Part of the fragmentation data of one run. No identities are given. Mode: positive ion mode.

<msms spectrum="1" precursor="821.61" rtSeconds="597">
<mz_array>158.96 214.01 226.95 227.17 362.92 400.89 411.87 418.03 430.91 481.26 482.78 494.57 520.51 618.71 749.50 819.49 821.52 821.60</mz_array>
<intensity_array>82 81 481 90 84 92 96 92 96 99 84 127 90 96 86 120 131 1000</intensity_array>
</msms>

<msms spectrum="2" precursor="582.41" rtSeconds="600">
<mz_array>123.11 184.91 203.45 214.15 226.95 237.73 263.12 298.93 303.19 324.41 378.93 446.88 446.96 549.41 579.93 580.42 582.40 582.61</mz_array>
<intensity_array>41 38 42 46 79 39 36 38 42 35 45 42 40 36 36 42 1000 79</intensity_array>
</msms>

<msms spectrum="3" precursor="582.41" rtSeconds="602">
<mz_array>174.93 214.16 232.93 264.26 270.32 310.92 330.25 331.21 446.81 447.91 474.52 480.55 495.31 537.56 577.00 582.35 582.40 582.66</mz_array>
<intensity_array>53 76 55 57 63 67 63 61 57 57 81 97 56 55 85 77 1000 65</intensity_array>
</msms>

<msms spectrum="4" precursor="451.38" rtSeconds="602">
<mz_array>155.10 184.89 243.95 287.68 291.38 339.40 343.09 350.84 385.18 387.19 393.87 413.26 414.28 416.78 451.37 451.52 451.73</mz_array>
<intensity_array>72 77 64 59 72 124 65 72 70 57 70 253 51 59 1000 60 72</intensity_array>
</msms>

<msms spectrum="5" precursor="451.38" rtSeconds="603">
<mz_array>63.33 89.48 175.13 364.49 371.15 381.30 382.83 384.19 393.20 409.17 413.27 414.21 414.27 437.43 449.19 449.30 451.32 451.38</mz_array>
<intensity_array>60 54 60 55 50 65 62 48 50 48 89 53 58 57 50 51 55 1000</intensity_array>
</msms>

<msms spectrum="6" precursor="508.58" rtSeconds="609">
<mz_array>117.09 157.12 226.95 254.14 256.26 298.35 298.41 306.89 308.89 335.25 364.93 371.15 372.16 409.38 413.26 427.28 439.15 508.58</mz_array>
<intensity_array>51 63 73 67 88 51 54 91 54 52 61 55 93 56 73 57 84 1000</intensity_array>
</msms>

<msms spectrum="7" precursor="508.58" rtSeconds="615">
<mz_array>128.77 158.96 171.07 226.95 253.88 254.15 256.26 264.35 284.29 284.32 326.34 371.16 389.46 474.31 504.29 505.35 508.54 508.58</mz_array>
<intensity_array>61 65 49 77 52 51 120 53 57 71 51 118 53 58 50 50 1000 940</intensity_array>
</msms>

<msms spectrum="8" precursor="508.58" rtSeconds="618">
<mz_array>54.73 210.62 256.26 257.26 284.30 309.35 343.07 367.26 371.20 462.15 463.17 505.23 505.36 505.45 508.32 508.55 508.58 508.83</mz_array>
<intensity_array>82 86 138 77 104 77 84 91 79 82 84 90 79 82 99 498 1000 86</intensity_array>
</msms>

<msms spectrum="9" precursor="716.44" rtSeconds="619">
<mz_array>71.78 158.96 226.95 227.96 273.14 362.92 411.10 425.26 438.25 447.92 460.22 599.37 649.77 682.41 696.38 713.43 714.46 716.43</mz_array>
<intensity_array>44 59 71 71 48 48 45 46 44 51 123 49 47 45 46 46 51 1000</intensity_array>
</msms>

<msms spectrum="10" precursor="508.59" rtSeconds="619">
<mz_array>158.97 231.06 236.08 242.28 256.27 264.07 277.17 284.29 294.95 298.31 306.90 371.16 374.80 439.16 439.19 483.13 506.35 508.58</mz_array>
<intensity_array>72 68 58 64 64 60 57 96 61 66 87 76 71 110 66 68 100 1000</intensity_array>
</msms>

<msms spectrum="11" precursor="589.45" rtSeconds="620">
<mz_array>132.99 157.12 224.87 226.95 252.87 270.24 337.17 343.13 413.14 461.26 464.29 494.56 521.15 554.88 576.78 587.42 587.55 589.44</mz_array>
<intensity_array>83 88 83 96 111 85 98 83 90 90 81 81 81 107 86 209 83 1000</intensity_array>
</msms>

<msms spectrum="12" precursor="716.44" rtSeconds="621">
<mz_array>226.95 311.22 320.86 362.19 362.31 414.30 430.91 432.23 446.92 461.23 498.90 514.81 582.85 695.87 698.47 716.28 716.42 716.53</mz_array>
<intensity_array>101 23 19 21 20 21 37 24 23 34 26 20 25 21 20 36 1000 37</intensity_array>
</msms>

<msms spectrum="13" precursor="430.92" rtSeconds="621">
<mz_array>65.44 117.52 136.86 158.96 160.97 183.12 184.89 226.85 226.95 227.96 292.17 294.94 351.20 415.24 428.24 428.32 429.38 430.91</mz_array>
<intensity_array>62 66 66 170 67 71 84 89 1000 96 76 128 91 84 84 88 131 67</intensity_array>
</msms>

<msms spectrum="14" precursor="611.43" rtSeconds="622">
<mz_array>158.96 184.89 226.95 243.17 336.92 362.91 498.90 530.52 540.89 548.33 559.12 577.35 608.74 608.86 608.95 609.41 609.45 611.43</mz_array>
<intensity_array>48 32 114 53 40 36 28 33 32 46 28 28 53 31 52 45 60 1000</intensity_array>
</msms>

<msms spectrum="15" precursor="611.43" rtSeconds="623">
<mz_array>159.09 173.15 226.95 251.17 252.87 294.95 391.58 405.93 472.90 474.95 498.71 509.31 562.61 609.47 609.76 611.42 611.59 611.62</mz_array>
<intensity_array>30 56 71 27 28 32 32 30 46 42 29 39 27 30 35 1000 35 30</intensity_array>
</msms>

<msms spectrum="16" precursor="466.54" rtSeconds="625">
<mz_array>129.99 141.05 226.95 228.91 242.28 264.95 270.24 280.85 327.81 344.81 362.92 426.79 446.56 463.31 464.51 466.32 466.54 466.83</mz_array>
<intensity_array>44 49 102 38 41 43 75 44 60 39 52 42 45 46 41 78 1000 39</intensity_array>
</msms>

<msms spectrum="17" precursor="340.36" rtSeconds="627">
<mz_array>125.23 136.01 152.08 160.14 263.13 321.31 338.34 340.06 340.16 340.36</mz_array>
<intensity_array>88 51 56 62 76 88 234 53 53 1000</intensity_array>
</msms>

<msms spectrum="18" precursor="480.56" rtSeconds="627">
<mz_array>69.54 165.12 175.96 189.76 228.27 242.29 254.28 256.29 257.30 266.91 282.31 341.88 406.11 442.17 442.31 470.30 478.53 480.55</mz_array>
<intensity_array>51 47 60 40 56 54 43 44 56 44 48 49 47 47 41 41 73 1000</intensity_array>
</msms>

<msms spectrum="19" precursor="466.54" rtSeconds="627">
<mz_array>188.74 226.22 226.95 236.00 242.22 270.24 271.25 282.17 288.26 314.34 408.15 409.99 438.88 463.28 466.35 466.41 466.53 466.83</mz_array>
<intensity_array>59 102 56 63 64 480 56 57 149 75 60 75 70 67 63 61 1000 117</intensity_array>
</msms>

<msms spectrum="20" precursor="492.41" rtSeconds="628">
<mz_array>242.21 270.20 270.24 271.25 272.25 298.28 492.40 492.56</mz_array>
<intensity_array>29 15 358 56 19 24 1000 19</intensity_array>
</msms>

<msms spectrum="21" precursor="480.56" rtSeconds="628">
<mz_array>132.99 202.11 226.97 255.29 280.21 332.07 343.88 391.29 408.01 411.04 422.51 436.78 441.31 442.30 442.33 473.99 480.45 480.55</mz_array>
<intensity_array>59 50 73 81 45 54 56 45 47 45 64 47 110 51 47 52 47 1000</intensity_array>
</msms>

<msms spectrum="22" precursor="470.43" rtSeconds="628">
<mz_array>227.20 241.52 242.21 249.64 263.08 268.25 270.24 271.25 276.93 279.90 293.40 298.27 326.30 400.80 467.54 467.81 468.54 470.42</mz_array>
<intensity_array>97 61 122 77 61 62 1000 208 73 61 74 115 62 62 108 59 170 162</intensity_array>
</msms>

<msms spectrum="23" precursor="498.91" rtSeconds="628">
<mz_array>90.98 92.98 158.96 226.95 243.94 252.87 330.32 338.50 362.93 367.03 417.70 430.96 432.91 435.69 495.57 496.29 496.33 496.57</mz_array>
<intensity_array>94 73 175 1000 83 75 73 76 183 73 79 97 73 87 561 84 132 119</intensity_array>
</msms>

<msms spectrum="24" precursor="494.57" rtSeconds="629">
<mz_array>158.96 226.95 242.21 270.24 271.24 326.30 362.92 492.40 492.55 494.41 494.57</mz_array>
<intensity_array>20 84 18 152 55 20 18 419 29 41 1000</intensity_array>
</msms>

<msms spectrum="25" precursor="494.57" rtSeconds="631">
<mz_array>158.96 226.95 270.24 292.23 298.27 362.93 425.14 430.92 453.79 492.40 492.55 494.41 494.57</mz_array>
<intensity_array>34 50 68 13 11 21 11 10 10 241 14 13 1000</intensity_array>
</msms>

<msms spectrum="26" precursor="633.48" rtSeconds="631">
<mz_array>122.10 158.97 226.95 228.96 288.92 294.94 362.93 363.93 430.84 430.92 431.92 453.89 495.10 498.90 600.39 631.45 633.36 633.47</mz_array>
<intensity_array>83 422 686 135 85 137 659 96 83 323 144 85 96 155 90 108 87 1000</intensity_array>
</msms>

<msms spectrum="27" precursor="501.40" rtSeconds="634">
<mz_array>84.28 107.32 118.34 158.96 184.89 194.14 226.95 253.88 301.90 331.21 336.58 362.92 383.70 390.34 431.35 498.37 499.36 501.37</mz_array>
<intensity_array>94 105 88 359 199 84 1000 102 90 90 98 135 86 98 88 88 145 129</intensity_array>
</msms>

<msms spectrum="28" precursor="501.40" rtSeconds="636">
<mz_array>55.20 158.97 185.90 226.95 248.21 264.13 294.94 320.87 342.83 362.93 385.80 430.90 433.19 466.24 499.37 499.77 501.34 501.39</mz_array>
<intensity_array>65 175 87 1000 69 82 111 100 69 242 82 128 65 67 141 83 126 175</intensity_array>
</msms>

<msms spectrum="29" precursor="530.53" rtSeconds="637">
<mz_array>158.96 167.08 226.95 228.24 230.15 230.92 240.90 252.89 301.16 308.89 332.90 357.16 362.95 398.37 414.76 527.35 530.36 530.53</mz_array>
<intensity_array>78 108 212 80 74 78 76 103 71 73 80 80 85 74 74 74 100 1000</intensity_array>
</msms>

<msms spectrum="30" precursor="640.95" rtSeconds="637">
<mz_array>49.62 226.94 228.97 268.96 284.83 288.93 305.16 355.23 372.17 418.83 453.26 478.48 526.83 570.37 638.48 638.61 639.41 640.95</mz_array>
<intensity_array>143 139 194 153 146 143 143 143 143 150 170 136 143 150 143 214 371 1000</intensity_array>
</msms>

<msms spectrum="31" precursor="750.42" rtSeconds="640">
<mz_array>226.95 709.38 710.38 711.38 712.38 713.39 750.41</mz_array>
<intensity_array>55 1000 511 496 207 62 40</intensity_array>
</msms>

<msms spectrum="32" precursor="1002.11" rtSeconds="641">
<mz_array>200.95 226.49 226.95 282.85 320.86 362.92 388.85 430.91 453.19 456.85 494.57 495.57 495.64 496.57 498.91 770.84 796.78 838.87</mz_array>
<intensity_array>102 98 441 114 145 220 118 122 100 165 1000 557 104 231 131 100 167 102</intensity_array>
</msms>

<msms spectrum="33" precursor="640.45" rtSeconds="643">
<mz_array>171.00 175.14 200.95 226.96 235.05 243.18 299.02 371.17 489.83 507.80 542.66 576.37 623.42 629.46 637.65 640.45 640.72 640.77</mz_array>
<intensity_array>30 30 26 26 28 33 33 31 30 28 27 29 27 30 26 1000 33 30</intensity_array>
</msms>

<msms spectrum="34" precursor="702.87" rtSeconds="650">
<mz_array>93.01 158.96 226.95 227.96 289.09 345.16 362.93 364.99 401.93 430.91 431.90 498.90 499.92 566.89 634.89 637.54 700.70 702.60</mz_array>
<intensity_array>102 340 1000 170 113 249 305 102 102 817 104 263 117 137 163 110 146 181</intensity_array>
</msms>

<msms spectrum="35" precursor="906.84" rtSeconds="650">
<mz_array>158.96 226.95 305.18 362.92 363.93 425.13 430.91 494.56 508.80 536.77 566.89 634.86 635.88 702.86 770.84 771.86 857.99 904.87</mz_array>
<intensity_array>157 1000 99 173 87 87 184 172 90 94 126 317 83 103 235 127 90 92</intensity_array>
</msms>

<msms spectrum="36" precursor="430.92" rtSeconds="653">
<mz_array>84.19 123.83 158.96 182.62 184.89 190.32 226.95 227.95 294.94 320.18 329.24 362.19 362.92 387.27 400.31 428.23 428.37 431.28</mz_array>
<intensity_array>79 63 268 67 76 67 1000 117 74 73 62 76 84 64 59 59 77 66</intensity_array>
</msms>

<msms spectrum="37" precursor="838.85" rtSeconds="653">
<mz_array>130.16 158.96 200.95 226.95 226.99 227.96 362.93 371.16 430.91 431.91 494.57 498.37 498.90 566.89 634.88 702.87 770.85 838.84</mz_array>
<intensity_array>88 364 95 1000 88 131 187 90 375 110 91 99 211 381 109 211 139 151</intensity_array>
</msms>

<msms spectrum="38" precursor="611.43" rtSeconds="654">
<mz_array>158.97 226.95 242.82 272.19 294.94 360.34 362.92 404.92 508.56 529.34 540.95 608.41 608.94 609.09 609.41 609.50 609.66 611.42</mz_array>
<intensity_array>175 208 89 93 89 84 184 196 82 81 89 84 89 113 96 135 112 1000</intensity_array>
</msms>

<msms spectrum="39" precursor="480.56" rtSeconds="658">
<mz_array>107.97 226.95 242.28 254.28 256.30 305.88 308.89 377.29 435.19 441.29 442.30 444.18 451.48 478.24 478.27 478.80 480.55 480.70</mz_array>
<intensity_array>30 34 27 28 36 29 30 27 29 46 45 34 34 32 30 38 1000 33</intensity_array>
</msms>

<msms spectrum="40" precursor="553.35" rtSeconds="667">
<mz_array>278.28 441.22 497.28 498.28 499.29 508.54 550.36 550.62 551.35 551.51 551.63 553.37 553.60</mz_array>
<intensity_array>44 111 1000 408 58 53 52 111 50 45 51 90 48</intensity_array>
</msms>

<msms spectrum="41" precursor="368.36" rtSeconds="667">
<mz_array>112.08 177.98 184.89 196.21 201.05 235.12 269.88 282.31 283.32 301.21 308.34 309.33 312.33 326.34 352.35 366.13 368.35 368.43</mz_array>
<intensity_array>71 94 156 68 111 79 69 1000 225 60 163 75 64 505 122 133 732 342</intensity_array>
</msms>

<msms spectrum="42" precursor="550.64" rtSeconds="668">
<mz_array>441.21 464.52 497.28 498.28 508.55 518.33 550.63</mz_array>
<intensity_array>133 46 1000 277 42 40 227</intensity_array>
</msms>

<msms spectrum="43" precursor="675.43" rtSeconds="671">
<mz_array>48.63 125.10 146.11 175.03 185.89 200.95 226.93 226.95 235.14 336.92 404.92 437.87 540.89 568.99 642.44 673.47 673.58 675.42</mz_array>
<intensity_array>90 86 90 97 83 121 88 204 108 79 83 103 94 83 94 86 108 1000</intensity_array>
</msms>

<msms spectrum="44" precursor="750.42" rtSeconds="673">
<mz_array>693.35 709.38 710.38 711.38 712.38</mz_array>
<intensity_array>53 1000 477 500 199</intensity_array>
</msms>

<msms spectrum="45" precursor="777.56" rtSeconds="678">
<mz_array>175.96 193.55 226.95 242.93 312.92 368.87 371.16 372.16 438.50 498.89 551.49 674.41 774.37 774.59 774.88 775.53 775.88 777.55</mz_array>
<intensity_array>122 93 93 101 87 93 101 89 89 81 85 110 114 85 248 109 89 1000</intensity_array>
</msms>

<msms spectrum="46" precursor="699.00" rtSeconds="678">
<mz_array>147.34 158.96 195.30 214.16 223.10 226.95 227.95 294.94 343.17 344.97 362.93 430.91 498.90 525.88 566.89 566.95 695.49 698.99</mz_array>
<intensity_array>85 141 83 85 87 1000 83 167 102 102 262 347 102 83 144 92 93 363</intensity_array>
</msms>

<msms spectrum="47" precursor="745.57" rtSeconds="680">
<mz_array>135.00 161.06 225.22 226.95 251.08 362.93 371.16 385.15 404.93 521.23 608.87 637.22 679.46 680.42 693.35 709.38 745.56 745.82</mz_array>
<intensity_array>131 71 64 130 79 70 100 68 89 74 75 73 82 71 112 1000 475 112</intensity_array>
</msms>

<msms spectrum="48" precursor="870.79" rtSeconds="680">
<mz_array>69.86 158.96 162.67 175.95 185.12 226.95 227.95 239.92 312.91 388.28 397.23 430.91 537.31 634.87 702.85 867.58 868.57 870.63</mz_array>
<intensity_array>111 242 92 125 94 1000 170 94 105 101 103 240 103 135 138 150 121 113</intensity_array>
</msms>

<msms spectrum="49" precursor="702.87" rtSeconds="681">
<mz_array>158.96 226.95 294.94 362.92 430.91 494.56 498.90 563.86 566.89 567.89 634.88 669.96 698.47 698.98 699.48 699.60 699.99 700.49</mz_array>
<intensity_array>457 771 132 153 1000 129 279 85 188 84 109 91 164 321 244 95 134 91</intensity_array>
</msms>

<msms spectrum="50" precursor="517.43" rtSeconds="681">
<mz_array>158.96 226.95 242.21 270.24 271.24 275.84 279.19 293.25 298.23 298.27 299.27 326.30 379.92 514.53 515.36 517.36 517.42 517.55</mz_array>
<intensity_array>114 210 191 925 147 90 213 82 103 1000 203 109 85 178 127 107 579 109</intensity_array>
</msms>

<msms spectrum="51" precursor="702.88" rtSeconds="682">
<mz_array>158.96 226.95 265.17 294.94 362.93 430.91 431.92 494.58 498.90 566.89 634.87 669.47 698.99 699.49 699.99 700.02 700.48 702.52</mz_array>
<intensity_array>330 1000 87 103 294 814 132 133 293 170 164 91 299 448 181 160 98 91</intensity_array>
</msms>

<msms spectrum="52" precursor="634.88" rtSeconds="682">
<mz_array>158.96 159.97 226.95 227.95 269.31 294.94 296.99 321.25 362.88 362.93 430.07 430.33 430.87 430.91 431.93 498.82 498.90 631.45</mz_array>
<intensity_array>525 96 1000 108 100 154 96 106 104 802 125 100 104 600 217 102 285 142</intensity_array>
</msms>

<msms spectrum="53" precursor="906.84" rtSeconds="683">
<mz_array>115.32 158.96 226.95 291.85 362.93 385.24 430.91 447.34 489.38 498.90 566.90 634.88 635.88 702.87 770.85 775.99 838.86 841.89</mz_array>
<intensity_array>90 99 1000 97 251 94 210 90 105 144 103 294 97 221 150 92 127 86</intensity_array>
</msms>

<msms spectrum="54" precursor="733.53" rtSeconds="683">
<mz_array>61.71 158.97 178.10 226.95 266.96 362.92 368.90 430.92 441.30 495.55 498.90 603.29 664.48 698.49 698.97 730.51 733.53 733.84</mz_array>
<intensity_array>111 167 116 366 118 238 96 437 107 120 141 99 105 154 321 133 1000 146</intensity_array>
</msms>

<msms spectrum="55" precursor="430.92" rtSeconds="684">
<mz_array>69.53 78.38 91.98 158.96 172.73 173.04 182.56 184.89 191.84 226.95 294.94 298.30 311.29 362.92 406.75 428.16 428.73 429.16</mz_array>
<intensity_array>65 51 54 101 49 60 54 49 64 1000 96 49 92 111 51 57 51 51</intensity_array>
</msms>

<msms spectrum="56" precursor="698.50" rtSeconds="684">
<mz_array>158.96 217.14 226.95 263.14 301.21 352.82 362.93 396.88 430.91 498.90 566.88 566.96 567.25 634.87 657.61 695.96 696.45 698.49</mz_array>
<intensity_array>41 43 374 46 43 38 159 38 152 194 117 44 40 120 40 40 49 1000</intensity_array>
</msms>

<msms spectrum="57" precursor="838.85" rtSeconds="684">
<mz_array>48.59 158.96 161.01 226.95 242.93 300.94 362.93 371.18 430.92 498.90 566.89 567.89 634.88 702.87 770.85 801.05 804.85 838.83</mz_array>
<intensity_array>106 138 82 1000 92 81 296 94 193 109 366 101 192 277 121 82 99 97</intensity_array>
</msms>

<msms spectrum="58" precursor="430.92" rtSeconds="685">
<mz_array>65.24 88.32 104.36 139.20 158.96 184.89 223.29 226.18 226.95 227.95 228.95 292.97 294.95 311.30 312.32 428.23 429.32 431.28</mz_array>
<intensity_array>59 55 61 65 281 77 53 60 1000 88 54 58 62 64 60 64 72 90</intensity_array>
</msms>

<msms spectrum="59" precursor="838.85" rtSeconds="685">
<mz_array>146.13 158.97 226.47 226.95 244.17 294.93 340.18 362.93 363.92 427.22 430.91 566.89 602.43 634.87 635.86 702.86 762.04 770.84</mz_array>
<intensity_array>92 176 84 1000 96 137 82 222 129 100 227 387 105 221 100 272 96 124</intensity_array>
</msms>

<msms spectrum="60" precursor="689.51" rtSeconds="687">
<mz_array>226.95 252.88 264.93 269.00 270.97 272.70 352.90 430.93 488.77 496.93 512.81 556.86 563.36 606.40 670.16 686.44 686.96 689.49</mz_array>
<intensity_array>288 81 78 93 71 78 125 160 84 79 82 90 119 76 71 187 79 1000</intensity_array>
</msms>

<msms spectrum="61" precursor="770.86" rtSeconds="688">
<mz_array>135.76 158.96 226.95 227.95 227.98 228.95 362.92 363.92 430.91 498.90 505.88 513.34 566.88 634.87 635.87 660.82 702.86 768.56</mz_array>
<intensity_array>90 175 1000 102 87 187 256 102 621 462 80 92 272 290 92 80 228 98</intensity_array>
</msms>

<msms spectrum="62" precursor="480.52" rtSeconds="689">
<mz_array>122.10 135.01 144.14 216.92 228.23 256.26 257.28 262.34 282.31 284.29 326.34 340.35 377.84 416.57 477.36 478.38 480.24 480.52</mz_array>
<intensity_array>75 78 89 70 145 208 59 73 61 156 67 67 61 61 81 67 64 1000</intensity_array>
</msms>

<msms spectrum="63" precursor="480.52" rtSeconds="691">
<mz_array>124.07 186.18 226.96 228.23 256.26 256.30 257.27 263.24 269.82 308.29 328.20 343.15 445.29 480.22 480.32 480.38 480.51 480.62</mz_array>
<intensity_array>19 21 27 45 62 20 23 19 22 23 19 19 20 28 27 25 1000 19</intensity_array>
</msms>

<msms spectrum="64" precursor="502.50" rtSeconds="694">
<mz_array>130.00 158.96 184.89 226.95 227.95 255.55 294.94 318.88 322.88 388.85 389.85 467.83 500.36 500.51 500.77 502.34 502.41 502.49</mz_array>
<intensity_array>15 38 26 103 24 16 16 17 22 28 16 15 19 38 21 33 16 1000</intensity_array>
</msms>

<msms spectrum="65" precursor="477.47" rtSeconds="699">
<mz_array>184.90 215.07 226.96 228.23 228.51 256.26 257.27 284.29 323.76 355.52 362.93 404.45 407.20 417.43 421.26 467.88 475.34 477.47</mz_array>
<intensity_array>219 177 202 235 172 1000 185 399 189 181 185 185 177 189 219 198 407 407</intensity_array>
</msms>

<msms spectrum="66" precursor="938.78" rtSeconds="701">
<mz_array>226.95 227.56 227.95 294.94 352.93 362.60 362.93 421.24 430.91 498.90 546.36 566.89 568.90 579.27 634.87 770.86 859.40 935.57</mz_array>
<intensity_array>1000 129 96 151 104 92 414 92 120 194 94 147 96 110 151 114 100 129</intensity_array>
</msms>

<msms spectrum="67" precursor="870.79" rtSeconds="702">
<mz_array>158.96 171.04 215.18 226.95 279.22 284.30 294.94 362.92 430.92 494.56 498.90 566.89 599.43 634.90 702.86 770.85 868.58 870.75</mz_array>
<intensity_array>333 96 94 1000 94 96 92 269 349 131 213 169 127 169 108 98 116 122</intensity_array>
</msms>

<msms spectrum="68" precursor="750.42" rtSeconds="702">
<mz_array>158.96 174.93 226.95 352.91 446.89 500.89 638.70 654.31 709.38 710.38 711.38 712.39 746.85 747.57 747.85 748.53 748.67 750.52</mz_array>
<intensity_array>66 65 167 68 66 65 72 87 1000 292 412 100 129 88 134 96 94 70</intensity_array>
</msms>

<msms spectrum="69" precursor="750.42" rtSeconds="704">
<mz_array>82.81 158.97 226.95 296.96 362.92 430.92 494.57 648.45 694.35 709.38 710.38 711.38 712.38 713.39 746.84 747.85 748.87 750.51</mz_array>
<intensity_array>63 68 194 66 73 77 71 67 92 1000 380 275 122 86 165 213 96 76</intensity_array>
</msms>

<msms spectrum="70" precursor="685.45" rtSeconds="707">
<mz_array>206.95 226.95 287.19 307.16 313.18 318.24 381.33 420.41 432.35 495.57 498.78 549.51 620.52 681.08 682.62 683.43 685.44 685.59</mz_array>
<intensity_array>31 38 33 31 29 29 35 29 38 30 29 27 29 27 29 28 1000 44</intensity_array>
</msms>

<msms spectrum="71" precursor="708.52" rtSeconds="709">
<mz_array>113.14 158.97 226.95 322.88 439.20 440.20 495.26 496.27 497.27 551.33 552.34 607.39 663.45 664.46 665.45 666.45 706.53 708.51</mz_array>
<intensity_array>108 130 468 118 203 156 1000 313 126 211 128 337 583 386 128 128 118 805</intensity_array>
</msms>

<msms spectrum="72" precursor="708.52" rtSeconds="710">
<mz_array>226.95 362.93 439.15 439.20 440.21 447.90 495.27 496.27 497.28 551.33 552.33 607.39 608.40 663.45 664.46 665.46 706.48 708.51</mz_array>
<intensity_array>126 99 55 174 78 46 688 235 85 415 224 223 99 1000 507 141 58 900</intensity_array>
</msms>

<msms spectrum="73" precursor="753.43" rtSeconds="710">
<mz_array>89.65 158.96 226.95 227.96 336.92 362.93 460.64 685.44 686.44 687.44 688.48 702.87 709.38 710.39 711.38 712.38 751.48 753.42</mz_array>
<intensity_array>67 141 165 67 67 93 75 1000 679 167 107 85 557 396 311 160 67 200</intensity_array>
</msms>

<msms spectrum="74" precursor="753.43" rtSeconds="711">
<mz_array>75.76 150.47 226.95 228.96 283.27 362.92 566.90 634.92 683.00 685.43 686.44 687.21 687.44 688.44 709.38 710.37 711.39 753.43</mz_array>
<intensity_array>45 61 126 48 52 53 46 52 46 1000 474 57 116 64 261 186 206 116</intensity_array>
</msms>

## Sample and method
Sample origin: Cyanobacteria
Acquired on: maXis
Preparation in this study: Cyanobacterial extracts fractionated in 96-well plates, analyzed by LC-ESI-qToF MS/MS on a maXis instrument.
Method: LC-ESI-qToF MS/MS, maXis
Title: Cyanobacteria
